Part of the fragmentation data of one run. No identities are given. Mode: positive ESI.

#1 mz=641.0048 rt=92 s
m/z          Rel. Int.
602.0278     9999
603.0325     3093

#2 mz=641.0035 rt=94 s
m/z          Rel. Int.
602.0229     9999
641.0069     2440

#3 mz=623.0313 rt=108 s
m/z          Rel. Int.
289.9296     599
290.9123     406
331.9426     991
351.9501     766
353.9456     373
373.9561     373
393.9626     2208
413.9701     1219
415.9677     1156
455.9820     1505
457.9767     635
475.9890     1952
477.9856     3356
540.0037     8542
541.0062     1039
558.0151     2812
623.0316     9999

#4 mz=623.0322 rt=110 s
m/z          Rel. Int.
269.9212     399
289.9289     625
290.9145     404
291.9246     453
331.9420     897
351.9499     836
353.9466     399
393.9628     2191
413.9696     1432
415.9666     1419
455.9821     1725
457.9790     613
475.9892     2160
477.9849     3277
540.0033     9262
541.0052     943
558.0140     3237
623.0307     9999

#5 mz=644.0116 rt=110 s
m/z          Rel. Int.
539.9994     526
602.0248     1704
644.0129     9999

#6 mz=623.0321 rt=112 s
m/z          Rel. Int.
269.9217     501
289.9292     661
311.9335     542
331.9430     1183
333.9368     466
351.9493     805
353.9449     478
393.9629     2084
413.9703     1319
415.9666     1165
455.9813     1866
457.9783     659
475.9894     2077
477.9849     3552
540.0038     9382
541.0070     945
558.0139     2874
623.0314     9999

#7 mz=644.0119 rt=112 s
m/z          Rel. Int.
125.9619     541
602.0197     1918
603.0295     1028
617.9599     518
644.0112     9999

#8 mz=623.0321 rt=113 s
m/z          Rel. Int.
125.9615     382
289.9304     596
329.9467     395
331.9431     1108
351.9505     745
373.9550     404
393.9623     2014
413.9689     1204
415.9665     1319
455.9823     1663
457.9768     708
475.9901     1945
477.9849     3318
478.9873     372
540.0036     8488
541.0073     947
558.0152     2775
623.0319     9999

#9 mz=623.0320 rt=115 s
m/z          Rel. Int.
125.9623     442
287.9337     492
289.9292     569
331.9430     994
351.9509     760
353.9449     456
373.9554     451
393.9626     1930
413.9703     1408
415.9650     1178
455.9818     1619
457.9800     494
475.9886     1864
477.9850     3468
540.0037     8310
541.0068     1048
558.0154     2712
623.0319     9999

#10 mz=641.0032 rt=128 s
m/z          Rel. Int.
582.0144     1577
602.0194     9999

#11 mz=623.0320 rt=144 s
m/z          Rel. Int.
125.9611     421
269.9197     433
289.9289     589
331.9436     977
351.9498     709
353.9469     398
393.9619     1759
395.9592     370
413.9695     1174
415.9657     1207
455.9819     1698
457.9782     530
475.9885     1921
477.9852     3357
540.0035     8559
541.0057     839
558.0146     2700
623.0313     9999

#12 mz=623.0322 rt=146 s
m/z          Rel. Int.
269.9229     417
287.9342     433
289.9296     608
291.9247     386
329.9479     389
331.9433     1247
351.9502     819
393.9640     1878
413.9701     1383
415.9655     1456
455.9829     1716
457.9799     618
475.9893     2151
477.9852     3604
540.0045     9033
541.0063     948
558.0147     2823
623.0320     9999

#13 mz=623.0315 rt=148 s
m/z          Rel. Int.
269.9227     494
289.9296     768
290.9138     526
291.9246     489
331.9428     1371
351.9486     912
353.9451     482
393.9621     2298
413.9702     1418
415.9658     1292
455.9821     1874
457.9777     603
475.9893     2248
477.9848     3834
540.0035     9461
541.0071     1021
558.0146     3298
623.0318     9999

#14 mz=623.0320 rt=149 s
m/z          Rel. Int.
269.9210     522
289.9294     686
290.9142     433
331.9427     1148
351.9508     874
393.9630     1949
395.9622     414
413.9691     1245
415.9658     1295
455.9827     1747
457.9773     605
475.9892     1960
477.9857     3261
540.0041     9145
541.0092     932
558.0146     2883
559.0172     409
623.0315     9999

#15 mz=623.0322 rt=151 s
m/z          Rel. Int.
289.9294     629
290.9138     394
329.9471     436
331.9434     1177
351.9504     790
353.9464     519
373.9563     408
393.9626     2144
413.9700     1239
415.9650     1293
455.9825     1744
457.9784     484
475.9892     1838
477.9850     3291
540.0042     8305
541.0057     913
558.0157     2810
623.0318     9999

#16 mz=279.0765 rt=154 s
m/z          Rel. Int.
92.0140      2485
93.0197      415
108.0124     6166
109.0152     705
121.0335     331
122.0432     533
123.0485     258
124.0567     9999
125.0600     944
155.9860     4899
157.9833     281
186.0110     3283
204.0227     5395
205.0269     472
206.0213     249
213.0935     2593
214.0948     272
279.0758     1520

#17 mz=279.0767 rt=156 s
m/z          Rel. Int.
92.0147      2859
95.0254      456
107.0282     250
108.0122     6528
109.0149     313
110.0279     327
122.0415     1004
123.0485     493
124.0573     9999
125.0603     849
155.9855     4130
156.9877     324
186.0104     2954
204.0232     5488
205.0261     476
213.0939     1808
214.0964     287
279.0761     1117

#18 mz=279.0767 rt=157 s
m/z          Rel. Int.
64.9994      301
80.0128      261
92.0148      2724
95.0265      481
108.0123     6205
109.0156     334
110.0288     356
122.0415     855
123.0490     249
124.0573     9999
125.0603     682
155.9861     4477
186.0108     2561
204.0234     4853
205.0252     377
213.0938     2191
214.0959     320
279.0772     936

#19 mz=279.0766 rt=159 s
m/z          Rel. Int.
92.0146      3191
93.0206      412
95.0263      720
108.0122     6825
109.0162     339
110.0283     505
122.0414     906
123.0481     334
124.0572     9999
125.0422     337
125.0599     524
155.9858     4724
186.0105     2724
204.0235     5688
205.0255     324
206.0201     312
213.0933     2075
279.0765     954

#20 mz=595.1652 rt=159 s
m/z          Rel. Int.
295.0480     4502
307.0465     3484
325.0598     9999
337.0615     4934
349.0608     5732
355.0704     3396
379.0724     7353
380.0807     2817
391.0741     3425
403.0757     5073
409.0846     7192
421.0851     5786
427.0944     5878
439.0962     3720
457.1072     6552
463.0972     3862
481.1082     6865
499.1217     2527

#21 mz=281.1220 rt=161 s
m/z          Rel. Int.
92.0153      1937
97.0303      678
98.9420      706
105.0366     906
107.0257     685
108.0126     7807
120.0510     3703
122.0434     1301
124.0572     9999
125.0598     1384
135.0529     699
155.9858     3869
163.0891     699
173.0689     727
186.0143     1426
204.0231     5087
213.0925     2436
281.1234     3598

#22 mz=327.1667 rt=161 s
m/z          Rel. Int.
107.0525     562
119.0557     752
123.0507     661
131.0557     612
237.0975     579
263.1117     554
307.1375     901
325.1505     4965
327.1665     9999

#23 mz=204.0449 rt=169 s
m/z          Rel. Int.
89.0029      498
116.0188     2287
144.0172     4194
145.0229     282
162.0300     9999
163.0332     851

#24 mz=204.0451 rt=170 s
m/z          Rel. Int.
89.0043      421
116.0198     1267
144.0175     3610
162.0305     9999
163.0347     522

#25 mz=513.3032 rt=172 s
m/z          Rel. Int.
97.0312      1429
171.0564     1827
189.0694     4509
207.0814     3447
309.1720     7968
310.1779     2334
327.1842     5068
345.1957     5566
346.1971     1415
405.2328     2778
423.2470     5209
424.2487     2312
441.2581     9999
442.2615     3891
459.2694     6479
460.2725     2259
477.2792     6542
478.2832     2252

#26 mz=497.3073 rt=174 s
m/z          Rel. Int.
123.0507     4331
163.0854     2446
173.0732     2240
187.0882     1744
191.0842     1760
249.1328     1744
265.1425     2091
283.1559     3032
311.1890     2949
329.1982     6777
330.2043     1744
371.2123     9999
372.2161     2546
407.2491     2422
425.2605     4858
443.2719     4428
460.3038     2025
461.2823     1784

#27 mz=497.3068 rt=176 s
m/z          Rel. Int.
123.0499     4440
145.0744     2810
163.0865     3325
173.0715     4267
187.0897     3379
231.1188     2263
265.1418     2863
293.1757     3349
299.1522     2544
311.1855     4555
329.2011     8730
339.1822     3408
371.2134     8290
372.2179     4357
407.2555     3098
425.2635     9999
426.2649     4047
443.2746     9120

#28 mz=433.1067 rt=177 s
m/z          Rel. Int.
281.0645     889
283.0458     9999
284.0493     1909
295.0486     680
309.0660     1782
310.0616     585
313.0594     8612
314.0634     2095
323.0784     2391
337.0590     3364
338.0632     1186
349.0632     1625
350.0659     696
351.0724     577
361.0626     969
367.0714     640
379.0760     2123
397.0809     1127

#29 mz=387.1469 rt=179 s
m/z          Rel. Int.
122.0289     969
123.0148     4045
135.0160     2201
137.0306     2522
147.0164     1766
150.0286     9999
151.0362     7143
152.0432     8100
192.0422     1047
193.0523     3049
194.0598     1766
206.0615     2179
223.0544     840
269.0655     6679
270.0687     1723
286.0927     1439
328.1058     4152
385.1596     854

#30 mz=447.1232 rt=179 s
m/z          Rel. Int.
173.0728     1128
255.1579     1229
265.1451     1082
283.1544     1538
297.0628     9999
298.0664     2275
301.1661     2722
313.2034     1127
323.0799     2247
327.0742     5585
331.2163     1853
337.0967     2126
351.0749     2510
371.2133     4462
393.0903     1157
409.2658     1400
427.2768     2262
445.2876     1594

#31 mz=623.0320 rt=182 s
m/z          Rel. Int.
289.9293     491
331.9435     1054
351.9509     663
373.9575     376
393.9626     1519
395.9592     363
413.9703     1218
415.9653     1159
455.9824     1647
457.9782     680
475.9890     1705
477.9851     3379
540.0035     9077
541.0047     989
558.0153     2810
623.0312     9999

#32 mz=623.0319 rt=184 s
m/z          Rel. Int.
289.9296     519
291.9241     357
331.9435     959
351.9504     728
353.9463     365
393.9619     1943
413.9691     1002
415.9671     1178
455.9825     1496
457.9795     488
475.9892     1604
477.9852     3136
478.9837     392
540.0040     8213
541.0051     849
558.0153     2641
559.0178     352
623.0317     9999

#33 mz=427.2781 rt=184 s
m/z          Rel. Int.
81.0334      604
99.0099      583
102.0587     671
107.0516     234
115.0079     950
123.0879     1133
159.0404     4065
176.0729     327
209.1059     214
213.1097     295
216.1039     9999
217.1057     527
242.1211     529
301.1667     302
323.1029     232
409.2563     236
425.2053     1268

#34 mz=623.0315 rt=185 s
m/z          Rel. Int.
289.9292     653
290.9142     463
291.9246     409
331.9427     1122
333.9386     412
351.9487     746
353.9471     412
393.9627     2136
413.9709     1287
415.9659     1054
455.9828     1767
457.9801     614
475.9900     2061
477.9850     3532
540.0038     9025
541.0068     977
558.0143     3142
623.0320     9999

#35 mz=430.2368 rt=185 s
m/z          Rel. Int.
81.0341      446
84.0442      225
99.0103      579
102.0576     304
107.0540     324
115.0088     978
123.0866     1077
124.0902     225
133.0718     241
159.0396     3313
176.0706     334
216.1035     9999
217.1061     1100
237.1044     248
242.1227     521
354.2036     205
428.2271     340
430.2366     886

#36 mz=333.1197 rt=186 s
m/z          Rel. Int.
95.0500      278
121.0347     268
133.0734     315
171.0926     323
173.0933     285
207.0788     9999
208.0819     896
213.0762     256
225.1087     283
227.0887     429
227.1480     348
251.1279     271
252.1591     447
269.1379     415
298.1672     2241
315.1071     405
316.1733     281
333.1184     2988

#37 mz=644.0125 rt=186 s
m/z          Rel. Int.
207.0784     6650
208.0817     853
333.1202     9999
334.1231     1883
335.1282     305
337.1520     407
644.0095     258

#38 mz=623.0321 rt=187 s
m/z          Rel. Int.
269.9200     405
289.9289     546
311.9366     388
331.9426     1101
351.9509     791
353.9454     428
393.9628     1730
413.9691     1292
415.9664     1026
455.9820     1583
457.9783     630
475.9903     1821
477.9846     3189
478.9849     429
540.0045     9172
541.0059     1128
558.0154     2916
623.0321     9999

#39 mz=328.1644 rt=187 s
m/z          Rel. Int.
105.0370     534
107.0543     1077
109.0332     872
125.0323     1351
127.0100     500
131.0571     482
137.0319     9999
138.0337     450
149.0690     1241
167.0816     2258
187.0881     896
205.1008     550
215.0867     676
233.0987     5746
251.1107     1192
252.1809     757
268.2087     437
270.1923     532

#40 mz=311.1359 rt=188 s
m/z          Rel. Int.
81.0327      893
93.0354      582
99.0107      616
107.0531     1003
109.0329     1647
111.0123     514
125.0294     1203
127.0094     649
137.0320     9999
138.0344     597
149.0695     939
167.0444     526
167.0834     763
187.0887     810
205.1029     600
233.0995     2663
251.1111     526
309.1524     714

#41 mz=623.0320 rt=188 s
m/z          Rel. Int.
289.9304     751
290.9150     411
331.9434     1204
351.9505     753
353.9462     496
373.9556     438
393.9633     2067
413.9703     1272
415.9657     1197
455.9819     1769
457.9775     603
475.9890     1986
477.9852     3255
478.9850     416
540.0038     8920
541.0070     876
558.0148     2891
623.0315     9999

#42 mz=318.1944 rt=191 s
m/z          Rel. Int.
95.0506      380
105.0356     341
109.0334     380
129.0383     287
143.0548     308
149.0675     335
174.1049     293
181.0808     320
183.0924     308
198.1048     374
221.0588     266
238.1150     299
238.1650     482
254.1737     1094
270.1857     332
300.1826     9999
301.1864     1850
318.1931     1172

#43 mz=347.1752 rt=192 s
m/z          Rel. Int.
133.0737     848
147.0542     891
159.0914     1421
173.0726     906
183.0588     1257
185.0713     881
196.0684     1406
197.0737     886
203.0863     2004
225.1098     5244
226.1136     906
265.1449     1512
283.1544     9999
284.1582     2037
286.1652     1059
316.1771     1021
329.1615     2163
347.1767     1137

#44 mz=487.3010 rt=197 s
m/z          Rel. Int.
173.0721     1111
191.0853     1350
225.1092     1749
227.1222     508
253.1436     679
255.1571     2224
265.1427     898
283.1541     2095
284.1584     615
295.1905     870
313.2028     814
343.1806     485
351.2246     753
391.2573     527
409.2668     1372
413.2241     805
469.2874     690
487.2980     9999

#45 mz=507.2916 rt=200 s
m/z          Rel. Int.
81.0332      1869
99.0465      1360
125.0668     1286
225.1080     3557
251.0906     1410
253.1048     5483
254.1109     1301
281.1405     1854
283.1555     1778
285.1338     1421
305.1414     2287
311.1147     2106
313.1314     9999
314.1373     2232
341.1643     1843
343.1432     1328
345.1579     1964
439.2445     1312

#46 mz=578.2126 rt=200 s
m/z          Rel. Int.
123.0148     991
150.0293     3830
151.0136     1263
151.0346     2281
152.0440     1466
192.0444     9999
193.0508     6860
194.0595     1985
206.0607     2531
267.0506     2258
269.0642     1846
284.0724     1058
312.0726     2108
325.0839     1473
326.0888     2531
328.1071     4050
343.1207     1272
385.1313     816

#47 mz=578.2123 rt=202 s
m/z          Rel. Int.
123.0139     1321
150.0289     4638
151.0122     1089
151.0362     2575
192.0445     9999
193.0506     4184
194.0571     1485
196.0740     1147
206.0611     2539
267.0505     1241
269.0657     1859
312.0736     2925
325.0837     1698
326.0897     2232
328.1060     4726
329.1087     1049
343.1156     1005
575.2775     1413

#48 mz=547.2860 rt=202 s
m/z          Rel. Int.
145.0735     781
147.0917     915
179.0838     765
189.1084     1041
351.1177     883
409.2513     1262
471.2382     828
485.2819     1049
487.3007     875
493.2415     828
503.2983     891
511.2697     954
529.2792     4321
530.2797     2381
531.2581     1570
544.2875     1625
545.3043     9999
547.2833     9320

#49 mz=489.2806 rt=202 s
m/z          Rel. Int.
81.0326      745
107.0534     1273
109.0679     740
123.0500     1319
125.0668     901
137.0689     761
147.0892     885
161.0713     745
173.0723     1056
187.1264     792
217.1029     958
265.1012     730
267.2168     1802
311.1134     952
313.1313     1444
341.1624     1853
413.2273     782
487.3001     9999

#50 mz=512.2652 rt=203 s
m/z          Rel. Int.
125.9928     2524
209.1131     2900
211.1295     1448
269.1406     3645
305.2141     3274
323.2263     3452
333.2082     1782
339.2209     1525
341.2367     4023
351.2212     9999
352.2252     2124
367.2177     2524
369.2343     5253
370.2380     1655
387.2457     3303
494.2560     1578
509.2699     2375
512.2692     1859

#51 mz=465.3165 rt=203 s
m/z          Rel. Int.
81.0325      2614
125.0662     7275
143.0781     2683
145.0749     2239
175.0880     5781
213.1083     2593
241.1771     2898
251.1638     3291
267.1586     4433
269.1754     9999
270.1810     2355
287.1863     2224
297.2064     2722
319.1986     2178
337.2078     3291
393.2696     6655
411.2826     2469
463.2254     4079

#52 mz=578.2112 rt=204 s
m/z          Rel. Int.
150.0290     3755
151.0137     2250
151.0374     2859
152.0445     1920
192.0437     9999
193.0517     6699
194.0573     1795
267.0498     1494
269.0670     1844
312.0765     1160
325.0844     1294
326.0912     2103
328.1066     4777
343.1162     1672
460.1340     933
519.1710     1165
575.2986     1618
576.3180     928

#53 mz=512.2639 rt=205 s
m/z          Rel. Int.
125.9925     2849
209.1099     2036
227.1227     2768
269.1408     1753
305.2191     1532
323.2272     1236
333.2097     4262
334.2133     1400
335.2263     1349
351.2222     9999
352.2247     3808
353.2195     1267
369.2343     2844
476.2412     2149
509.2746     2780
510.2770     1765
510.3143     1236
512.2644     1671

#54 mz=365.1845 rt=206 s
m/z          Rel. Int.
93.0353      1285
107.0534     917
133.0750     887
145.0379     910
145.0747     1037
157.0781     1564
159.0935     910
187.0496     857
197.1123     1316
217.1033     933
231.1212     902
241.1394     1316
255.1564     1030
283.1541     1466
289.1272     954
303.1833     895
363.1683     3337
365.1847     9999

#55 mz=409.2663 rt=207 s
m/z          Rel. Int.
145.0735     2834
161.0714     1747
173.0729     2756
191.0853     9242
197.1106     2741
225.1092     4687
253.1419     1913
255.1583     3984
277.1408     1866
283.1563     4621
284.1578     2138
313.2015     2702
335.1891     5297
389.0550     2370
407.0696     9999
407.1958     5590
407.2371     2079
409.2603     3811

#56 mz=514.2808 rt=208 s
m/z          Rel. Int.
125.9928     2929
199.1261     620
208.0437     2817
209.1122     907
211.1283     1592
227.1237     1374
253.1423     1852
317.2152     1758
333.2101     691
335.2257     9999
336.2286     2345
351.2227     1683
353.2374     2593
369.2326     663
460.2465     1850
461.2508     798
478.2587     1489
496.2678     1071

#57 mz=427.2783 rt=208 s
m/z          Rel. Int.
123.0499     1511
173.0735     2358
191.0845     3349
197.1119     1212
213.1084     2082
225.1084     8886
253.1441     1554
255.1592     2900
265.1426     2082
283.1554     8959
284.1571     1886
295.1953     1207
311.1870     1975
313.2038     2612
353.1995     9999
354.2027     3645
409.2696     2447
425.2454     2751

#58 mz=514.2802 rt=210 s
m/z          Rel. Int.
125.9931     2649
208.0437     3320
209.1121     912
211.1281     1828
227.1247     792
253.1430     2406
267.1619     676
279.1575     629
293.1795     684
317.2133     1345
335.2264     9999
336.2293     2885
353.2387     2337
354.2377     674
460.2464     1938
461.2554     629
478.2558     1346
496.2712     1064

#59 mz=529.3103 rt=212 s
m/z          Rel. Int.
95.0507      509
135.0522     797
145.0743     504
147.0896     634
157.0755     653
187.0889     687
253.1315     552
315.1459     524
335.2235     528
353.1609     864
373.1962     490
485.2795     533
511.2742     586
512.3087     524
513.2861     524
526.2764     1196
527.2903     2319
529.3114     9999

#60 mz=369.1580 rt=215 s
m/z          Rel. Int.
81.0341      735
95.0502      782
107.0544     1014
121.0713     960
145.0741     1322
147.0895     1737
159.0921     1221
177.0654     818
189.1059     765
240.1677     723
257.1723     1215
269.1757     1025
281.0645     984
285.1668     1446
287.1868     723
336.2037     1405
367.2003     931
369.1582     9999

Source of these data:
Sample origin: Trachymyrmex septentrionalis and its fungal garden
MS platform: impact HD
Run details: extract: dichloromethane:methanol 2:1; material: fungus garden; chamber: top; latitude and longitude as deposited: 34.70 N, 78.62 W
Dataset: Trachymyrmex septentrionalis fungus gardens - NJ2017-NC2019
